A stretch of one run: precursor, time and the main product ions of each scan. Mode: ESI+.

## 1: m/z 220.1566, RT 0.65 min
123.1171 (100)
90.9781 (82)
85.0662 (73)
178.1254 (29)
198.0219 (23)
84.9609 (20)
146.1192 (18)
196.9409 (16)
119.0504 (11)
81.0710 (10)
102.0926 (10)
163.0403 (9)
198.9791 (7)
165.0931 (7)
163.0768 (7)
175.9637 (7)
87.0454 (6)
175.1142 (5)
109.0661 (5)
161.0994 (5)
105.0349 (5)
175.0762 (5)
107.0876 (5)
154.9903 (5)
124.1214 (5)

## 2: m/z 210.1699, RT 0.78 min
189.0070 (100)
207.0176 (99)
149.0596 (76)
105.0339 (45)
174.9941 (21)
200.9193 (19)
193.0021 (15)
99.0456 (14)
183.9991 (9)
128.9881 (9)
150.0651 (9)
190.9373 (8)
170.9990 (8)
95.0872 (8)
146.9979 (7)
133.1029 (7)
113.9645 (5)
117.9986 (5)
95.0502 (5)
182.9990 (4)
135.1185 (4)
151.0769 (4)
99.9882 (4)
109.0661 (4)
109.1023 (4)
156.9828 (4)
206.9808 (4)
87.0450 (4)

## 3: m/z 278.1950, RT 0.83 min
149.0235 (100)
278.1941 (39)
200.9214 (29)
228.9164 (28)
256.9120 (27)
204.1627 (24)
218.9314 (10)
213.9263 (9)
84.9609 (9)
87.0452 (9)
274.9234 (8)
246.9281 (7)
267.8855 (7)
167.0364 (7)
107.0865 (5)
184.9578 (5)
91.0556 (5)

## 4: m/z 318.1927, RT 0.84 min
318.1909 (100)
123.1184 (32)
285.8972 (10)
140.1439 (7)
81.0710 (7)
267.8875 (7)
281.3360 (7)
192.2329 (7)
93.0256 (6)

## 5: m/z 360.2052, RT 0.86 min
360.2012 (100)
260.1126 (88)
102.0917 (38)
220.0814 (28)
203.0549 (20)
261.1165 (11)
123.1186 (11)
84.0822 (5)
85.0661 (5)
99.0457 (4)
81.0712 (3)
204.0598 (2)

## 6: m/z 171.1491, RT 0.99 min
148.9793 (100)
171.1520 (96)
89.0726 (73)
130.9684 (36)
125.9630 (20)
107.9524 (16)
83.0872 (15)
150.0165 (13)
149.9406 (13)
89.9415 (12)
111.0445 (9)
139.0408 (7)
100.1138 (7)
81.0715 (6)
107.0872 (6)
111.0822 (6)
113.0617 (6)
149.9635 (6)
84.9611 (5)
122.0210 (5)
95.0872 (5)
93.0714 (5)
109.9601 (4)
131.9312 (4)
125.0972 (3)
97.1026 (3)
88.9540 (3)
109.1028 (3)

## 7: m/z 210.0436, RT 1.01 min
205.0383 (100)
187.0277 (89)
149.0597 (43)
105.0339 (28)
183.0158 (27)
200.9219 (12)
159.0353 (9)
169.0171 (8)
188.0318 (8)
206.0446 (7)
161.0508 (7)
99.0456 (7)
156.9994 (6)
141.0241 (5)
116.9678 (5)
95.0869 (5)
95.0506 (5)
105.0715 (4)
142.9836 (4)
109.0662 (4)
150.0646 (4)
123.0816 (3)
84.9607 (3)
151.0771 (2)
99.9881 (2)
151.0399 (2)
151.1129 (2)
135.1178 (2)

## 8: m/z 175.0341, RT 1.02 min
125.0027 (100)
128.9509 (97)
146.9613 (90)
175.0342 (63)
135.9455 (54)
87.0447 (35)
153.9562 (30)
106.9933 (29)
118.0878 (26)
158.0049 (20)
125.9627 (20)
97.0091 (19)
151.9379 (12)
88.9696 (10)
158.9624 (9)
115.0404 (8)
114.9729 (6)
107.9517 (5)
133.9515 (5)
96.9069 (5)
149.0243 (4)
83.0863 (4)
84.9605 (4)

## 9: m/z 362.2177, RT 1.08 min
102.0928 (100)
362.2163 (47)
123.1181 (11)
149.0247 (10)
90.9778 (6)
298.8364 (6)

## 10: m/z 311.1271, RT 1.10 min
216.0542 (100)
234.0647 (24)
84.9611 (15)
198.0467 (14)
217.0576 (9)
188.0594 (8)
311.1271 (7)
206.0695 (3)
170.0511 (2)

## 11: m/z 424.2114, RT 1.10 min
216.0542 (100)
311.1275 (40)
234.0646 (28)
198.0435 (15)
217.0577 (8)
84.9611 (6)
312.1310 (6)
329.1383 (5)
188.0600 (4)
235.0719 (2)
311.0950 (2)

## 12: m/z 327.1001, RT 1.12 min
299.1048 (100)
232.9285 (32)
232.0262 (31)
250.9428 (30)
300.1083 (21)
214.0164 (18)
216.0579 (14)
170.0289 (11)
188.0395 (11)
186.0239 (11)
89.0612 (5)
84.9608 (5)
204.9351 (5)
301.1130 (4)
133.0869 (4)
281.0975 (4)
204.0344 (4)
186.9258 (4)
283.1776 (4)
136.0744 (3)
222.9459 (3)
96.0818 (3)

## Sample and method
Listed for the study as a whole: Homo sapiens, environmental samples
MS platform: Orbitrap (Q-Exactive)
Preparation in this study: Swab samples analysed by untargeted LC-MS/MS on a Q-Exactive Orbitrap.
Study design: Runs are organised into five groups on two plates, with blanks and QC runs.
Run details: material: swab
MassIVE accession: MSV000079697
